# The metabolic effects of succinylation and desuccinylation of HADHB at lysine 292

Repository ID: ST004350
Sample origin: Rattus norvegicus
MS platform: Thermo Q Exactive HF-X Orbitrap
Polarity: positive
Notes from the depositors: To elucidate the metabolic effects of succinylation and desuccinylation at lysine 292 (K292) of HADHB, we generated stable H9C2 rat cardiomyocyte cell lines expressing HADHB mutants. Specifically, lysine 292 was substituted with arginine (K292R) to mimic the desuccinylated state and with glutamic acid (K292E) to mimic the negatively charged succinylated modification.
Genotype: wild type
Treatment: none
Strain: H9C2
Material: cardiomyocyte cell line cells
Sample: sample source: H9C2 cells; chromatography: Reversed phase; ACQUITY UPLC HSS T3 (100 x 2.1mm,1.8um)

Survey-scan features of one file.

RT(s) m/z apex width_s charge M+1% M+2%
45 378.730 5.8e6 6 - - -
45 502.633 5.5e6 5 - - -
45 277.062 5.4e6 4 - - -
45 612.561 5.2e6 4 - - -
45 648.573 5.2e6 13 - - -
45 740.458 5.0e6 4 - - -
45 276.788 4.6e6 6 - - -
45 522.601 4.5e6 4 - - -
45 684.495 4.5e6 4 - - -
45 708.526 4.5e6 13 - - -
45 738.459 4.4e6 4 - - -
45 510.621 4.4e6 5 - - -
45 678.503 4.3e6 4 - - -
45 670.516 4.2e6 4 - - -
45 462.644 4.1e6 4 - - -
45 560.592 4.1e6 4 - - -
45 452.662 4.0e6 5 - - -
45 464.642 4.0e6 4 - - -
45 341.028 4.0e6 6 - - -
45 288.768 3.9e6 6 - - -
45 866.432 3.8e6 5 - - -
45 764.490 3.7e6 13 - - -
45 900.361 3.6e6 6 - - -
45 450.712 3.3e6 12 - - -
45 398.987 3.2e6 7 - - -
45 766.490 3.1e6 13 - - -
45 742.456 3.1e6 4 - - -
45 346.727 3.0e6 5 - - -
45 698.471 2.9e6 3 - - -
45 198.085 2.9e6 4 - - -
45 406.683 2.7e6 7 - - -
45 868.420 2.7e6 5 - - -
45 286.772 2.7e6 9 - - -
45 940.364 2.7e6 4 - - -
45 100.917 2.6e6 13 - - -
45 438.684 2.6e6 3 - - -
45 170.854 2.5e6 4 - - -
45 956.320 2.4e6 3 - - -
45 916.332 2.3e6 3 - - -
45 299.044 2.3e6 7 - - -
45 696.474 2.3e6 3 - - -
45 767.505 2.1e6 4 - - -
45 610.615 1.8e6 5 - - -
45 452.711 1.6e6 4 - - -
46 374.778 7.9e6 8 - - -
46 544.617 7.2e6 5 - - -
46 592.606 3.6e6 5 - - -
46 447.839 3.6e6 10 - - -
46 331.921 3.5e6 4 - - -
46 456.944 2.7e6 4 - - -
46 142.048 2.6e6 23 - - -
46 219.026 2.5e6 10 - - -
46 343.862 2.3e6 14 - - -
46 860.426 2.2e6 4 - - -
46 279.947 2.1e6 4 - - -
46 424.873 1.9e6 4 - - -
46 394.754 1.8e6 4 - - -
46 188.176 1.5e6 3 - - -
47 434.740 9.5e6 7 - - -
47 271.965 8.1e6 13 - - -
47 214.006 7.8e6 13 - - -
47 176.041 6.1e6 4 - - -
47 114.066 5.0e6 3 - - -
47 274.839 4.9e6 13 - - -
47 170.033 4.3e6 4 - - -
47 650.564 3.7e6 5 - - -
47 276.836 3.6e6 13 - - -
47 387.882 3.4e6 7 - - -
47 334.794 3.4e6 7 - - -
47 285.903 3.4e6 16 - - -
47 249.983 3.3e6 7 - - -
47 122.071 2.9e6 3 - - -
47 350.987 2.8e6 5 - - -
47 244.079 2.7e6 15 - - -
47 170.042 2.7e6 3 - - -
47 389.880 2.6e6 8 - - -
47 345.859 2.5e6 10 - - -
47 505.799 2.5e6 4 - - -
47 496.644 2.3e6 7 - - -
47 563.754 2.2e6 4 - - -
47 287.901 2.2e6 16 - - -
47 445.842 2.2e6 12 - - -
47 461.775 2.2e6 5 - - -
47 882.406 2.1e6 12 - - -
47 574.858 1.7e6 6 - - -
47 364.917 1.7e6 6 - - -
47 366.914 1.5e6 6 - - -
48 330.073 6.7e6 3 - - -
48 590.613 5.6e6 14 - - -
48 704.535 5.0e6 12 - - -
48 329.923 4.7e6 7 - - -
48 646.586 4.6e6 12 - - -
48 206.040 4.3e6 3 - - -
48 356.774 4.1e6 13 - - -
48 226.045 4.1e6 3 - - -
48 227.944 3.5e6 17 - - -
48 474.694 3.5e6 13 - - -
48 416.731 3.2e6 11 - - -
48 132.987 3.1e6 4 - - -
48 332.797 2.7e6 13 - - -
48 273.962 2.6e6 16 - - -
48 220.009 2.5e6 3 - - -
48 221.988 2.1e6 8 - - -
48 403.817 1.9e6 16 - - -
48 174.014 9.2e6 6 - - -
48 510.701 7.2e6 13 - - -
48 528.675 5.8e6 11 - - -
48 296.822 5.5e6 15 - - -
48 179.933 5.4e6 14 - - -
48 197.041 4.8e6 4 - - -
48 153.077 4.4e6 7 - - -
48 86.097 3.5e6 5 - - -
48 644.585 3.1e6 13 - - -
48 156.063 3.1e6 3 - - -
48 173.079 3.0e6 13 - - -
48 342.821 2.9e6 11 - - -
48 231.972 2.5e6 3 - - -
48 458.943 1.9e6 5 - - -
48 169.095 1.5e6 15 - - -
49 176.066 8.5e6 4 - - -
49 352.801 7.1e6 11 - - -
49 139.146 5.6e6 4 - - -
49 400.778 5.5e6 6 - - -
49 592.706 4.9e6 6 - - -
49 134.019 4.3e6 4 - - -
49 183.110 4.0e6 4 - - -
49 610.673 3.8e6 9 - - -
49 80.954 3.2e6 11 - - -
49 180.922 2.5e6 11 - - -
49 832.513 2.4e6 8 - - -
49 820.462 1.7e6 11 - - -
49 608.676 1.6e6 9 - - -
49 428.731 1.4e6 7 - - -
50 442.876 9.6e6 5 - - -
50 538.745 9.2e6 9 - - -
50 412.761 8.7e6 12 - - -
50 444.875 8.7e6 5 - - -
50 422.826 8.5e6 11 - - -
50 120.966 8.3e6 6 - - -
50 502.830 8.2e6 4 - - -
50 246.933 8.1e6 6 - - -
50 282.909 7.2e6 9 - - -
50 470.716 7.1e6 10 - - -
50 560.787 7.1e6 5 - - -
50 202.970 6.6e6 5 - - -
50 386.916 6.6e6 4 - - -
50 410.757 6.1e6 11 - - -
50 364.866 6.0e6 11 - - -
50 178.925 5.9e6 7 - - -
50 436.803 5.4e6 5 - - -
50 318.886 5.3e6 7 - - -
50 586.632 5.2e6 12 - - -
50 466.919 5.1e6 3 - - -
50 351.003 5.0e6 4 - - -
50 612.672 4.9e6 7 - - -
50 434.803 4.8e6 6 - - -
50 558.792 4.7e6 4 - - -
50 320.884 4.7e6 5 - - -
50 356.799 4.7e6 10 - - -
50 224.952 4.6e6 7 - - -
50 376.846 4.6e6 6 - - -
50 656.644 4.6e6 8 - - -
50 328.954 4.5e6 3 - - -
50 676.701 4.3e6 6 - - -
50 710.617 4.3e6 9 - - -
50 262.924 4.3e6 6 - - -
50 274.964 3.8e6 4 - - -
50 217.007 3.7e6 4 - - -
50 240.877 3.5e6 11 - - -
50 192.961 3.4e6 5 - - -
50 540.739 3.4e6 8 - - -
50 794.612 3.2e6 4 - - -
50 496.754 3.2e6 4 - - -
50 526.873 3.1e6 3 - - -
50 734.656 3.0e6 7 - - -
50 401.286 2.9e6 13 - - -
50 828.531 2.9e6 9 - - -
50 284.971 2.8e6 4 - - -
50 362.849 2.8e6 5 - - -
50 584.833 2.8e6 3 - - -
50 250.920 2.4e6 4 - - -
50 582.834 2.3e6 3 - - -
50 326.874 2.3e6 10 - - -
50 306.889 2.3e6 10 - - -
50 726.590 2.3e6 7 - - -
50 468.914 2.1e6 4 - - -
50 584.635 1.9e6 13 - - -
50 284.859 1.9e6 10 - - -
50 578.679 1.4e6 8 - - -
51 596.699 8.8e6 9 - - -
51 354.799 8.2e6 11 - - -
51 304.890 7.4e6 7 - - -
51 654.657 7.4e6 9 - - -
51 534.748 7.3e6 7 - - -
51 652.663 6.5e6 8 - - -
51 618.748 6.5e6 5 - - -
51 302.829 6.4e6 11 - - -
51 530.669 5.8e6 7 - - -
51 408.959 5.7e6 4 - - -
51 712.617 5.1e6 7 - - -
51 562.786 5.0e6 4 - - -
51 472.713 5.0e6 8 - - -
51 620.745 4.9e6 4 - - -
51 678.700 4.9e6 4 - - -
51 552.720 4.4e6 7 - - -
51 554.714 4.2e6 7 - - -
51 378.845 4.0e6 5 - - -
51 770.573 4.0e6 10 - - -
51 772.564 3.9e6 5 - - -
51 304.827 3.9e6 9 - - -
51 714.611 3.7e6 9 - - -
51 306.906 3.6e6 4 - - -
51 492.764 3.5e6 5 - - -
51 736.659 3.4e6 4 - - -
51 616.752 3.4e6 4 - - -
51 299.009 3.2e6 3 - - -
51 670.628 3.1e6 8 - - -
51 482.779 3.1e6 6 - - -
51 310.875 2.9e6 5 - - -
51 438.799 2.8e6 4 - - -
51 830.518 2.8e6 6 - - -
51 672.618 2.4e6 3 - - -
51 768.579 2.4e6 8 - - -
51 308.878 2.3e6 5 - - -
51 550.722 2.2e6 9 - - -
51 786.546 2.1e6 8 - - -
51 284.907 2.0e6 9 - - -
51 401.912 1.6e6 10 - - -
51 312.814 1.4e6 8 - - -
51 414.755 5.5e6 10 - - -
51 468.717 4.0e6 11 - - -
51 79.990 3.9e6 11 - - -
51 298.836 3.8e6 11 - - -
51 716.592 2.4e6 4 - - -
51 728.591 2.4e6 8 - - -
51 888.473 2.2e6 5 - - -
51 768.487 1.4e6 11 - - -
52 628.614 7.0e6 13 - - -
52 526.677 2.6e6 13 - - -
52 774.561 2.0e6 8 - - -
53 706.537 4.3e6 9 - - -
53 532.655 4.2e6 7 - - -
53 568.661 3.8e6 13 - - -
53 650.572 3.4e6 10 - - -
53 668.628 2.6e6 8 - - -
53 626.619 2.2e6 4 - - -
53 416.754 2.0e6 7 - - -
53 240.860 1.8e6 13 - - -
53 242.100 1.7e6 9 - - -
53 452.661 1.6e6 4 - - -
54 546.613 8.8e6 8 - - -
54 688.561 8.6e6 13 - - -
54 864.434 3.5e6 4 - - -
54 804.492 3.4e6 11 - - -
54 350.986 2.7e6 4 - - -
54 862.435 2.4e6 5 - - -
54 392.754 2.1e6 3 - - -
54 926.390 1.7e6 3 - - -
54 178.009 1.3e6 11 - - -
54 780.447 4.9e6 5 - - -
54 686.568 4.9e6 13 - - -
54 808.473 3.0e6 12 - - -
54 796.418 2.5e6 3 - - -
54 924.395 2.4e6 4 - - -
54 320.771 2.0e6 3 - - -
54 684.496 1.8e6 4 - - -
54 670.516 1.7e6 3 - - -
54 251.126 1.5e6 6 - - -
55 400.984 1.6e6 5 - - -
55 461.777 1.6e6 4 - - -
55 615.135 1.6e6 8 - - -
55 458.943 1.4e6 7 - - -
55 456.944 1.3e6 5 - - -
56 191.105 3.3e6 10 - - -
56 468.102 2.4e6 8 - - -
56 197.078 1.8e6 9 - - -
56 542.118 1.6e6 4 - - -
56 237.146 1.5e6 8 - - -
56 413.266 1.5e6 3 - - -
56 269.209 1.4e6 3 - - -
56 279.947 1.3e6 4 - - -
57 502.829 9.6e6 3 - - -
57 500.835 7.9e6 3 - - -
57 560.787 7.6e6 3 - - -
57 620.743 4.7e6 3 - - -
57 446.872 3.7e6 5 - - -
57 239.090 3.4e6 11 - - -
57 188.176 2.6e6 8 - - -
57 162.050 9.1e6 3 - - -
57 176.040 8.1e6 3 - - -
57 120.004 7.8e6 2 - - -
57 328.954 6.5e6 2 - - -
57 524.878 6.5e6 2 - - -
57 280.093 6.2e6 5 - - -
57 245.957 6.1e6 3 - - -
57 262.924 5.3e6 3 - - -
57 111.053 3.6e6 13 - - -
57 150.014 3.2e6 16 - - -
57 180.147 3.2e6 6 - - -
57 183.063 2.9e6 8 - - -
57 201.089 2.6e6 16 - - -
57 248.999 2.5e6 15 - - -
57 309.204 2.3e6 9 - - -
57 195.099 1.9e6 8 - - -
58 277.062 9.3e6 4 - - -
58 307.652 7.8e6 2 - - -
58 147.162 6.1e6 4 - - -
58 93.602 6.0e6 2 - - -
58 399.146 5.7e6 3 - - -
58 140.068 4.9e6 6 - - -
58 160.181 4.8e6 3 - - -
58 198.085 4.7e6 4 - - -
58 164.008 4.3e6 6 - - -
58 302.115 3.7e6 3 - - -
58 98.097 3.3e6 2 - - -
58 156.063 2.8e6 6 - - -
58 225.206 2.7e6 3 - - -
58 614.301 2.6e6 2 - - -
58 221.988 2.5e6 3 - - -
58 299.044 2.2e6 5 - - -
59 126.022 6.6e6 3 - - -
59 85.089 6.1e6 3 - - -
59 144.048 5.7e6 3 - - -
59 106.050 5.5e6 13 - - -
59 104.071 4.7e6 7 - - -
59 133.074 4.1e6 3 - - -
59 403.030 2.6e6 2 - - -
59 127.123 1.5e6 4 - - -
60 76.040 5.3e6 114 - - -
60 170.042 4.3e6 5 - - -
60 456.719 3.7e6 8 - - -
60 172.956 3.1e6 7 - - -
60 514.676 1.9e6 7 - - -
60 311.983 1.8e6 4 - - -
60 472.691 1.7e6 3 - - -
60 516.675 1.7e6 7 - - -
60 204.087 1.5e6 8 - - -
60 464.089 1.4e6 5 - - -
60 115.087 1.4e6 8 - - -
60 436.688 1.0e6 4 - - -
60 262.860 9.8e5 8 - - -
60 486.657 8.4e5 5 - - -
60 260.863 6.5e6 9 - - -
60 200.907 4.5e6 9 - - -
60 131.011 3.4e6 9 - - -
60 398.761 3.0e6 8 - - -
60 396.765 2.4e6 8 - - -
60 458.716 2.0e6 7 - - -
60 122.097 1.9e6 9 - - -
60 436.737 1.9e6 8 - - -
60 186.076 1.5e6 10 - - -
60 572.638 1.5e6 6 - - -
60 432.742 1.5e6 8 - - -
60 143.034 1.5e6 9 - - -
60 379.304 1.4e6 8 - - -
60 414.736 1.3e6 8 - - -
60 458.764 1.2e6 8 - - -
60 384.149 1.2e6 5 - - -
60 606.570 1.1e6 4 - - -
60 392.753 1.1e6 8 - - -
60 412.738 1.0e6 4 - - -
60 460.761 1.0e6 8 - - -
60 320.819 1.0e6 8 - - -
60 216.881 7.9e5 7 - - -
60 133.097 7.9e5 5 - - -
60 95.069 7.5e5 8 - - -
61 114.055 3.5e6 11 - - -
61 128.071 3.0e6 121 - - -
61 146.081 2.7e6 9 - - -
61 438.780 1.2e6 8 - - -
61 356.776 1.2e6 8 - - -
61 402.804 1.1e6 8 - - -
61 113.071 1.1e6 8 - - -
61 332.798 1.0e6 8 - - -
61 530.650 9.2e5 5 - - -
61 284.841 8.7e5 5 - - -
62 86.060 3.9e6 5 - - -
62 274.839 2.2e6 8 - - -
62 342.800 1.5e6 7 - - -
62 400.760 1.4e6 8 - - -
62 100.989 1.3e6 8 - - -
62 98.061 1.2e6 8 - - -
62 167.093 1.1e6 4 - - -
62 269.107 1.1e6 9 - - -
62 378.777 1.1e6 8 - - -
62 450.712 1.0e6 6 - - -
62 298.819 9.9e5 8 - - -
62 474.690 9.3e5 7 - - -
62 109.076 7.7e5 8 - - -
63 127.039 7.0e6 120 - - -
63 113.000 4.5e6 8 - - -
63 291.252 2.3e6 9 - - -
63 145.097 8.2e5 8 - - -
63 335.278 2.4e6 9 - - -
63 151.097 8.1e5 8 - - -
64 116.107 8.6e5 5 - - -
64 96.045 8.6e5 8 - - -
65 183.081 8.8e6 8 - - -
65 145.050 8.1e6 14 - - -
65 75.064 7.4e6 14 1 12 -
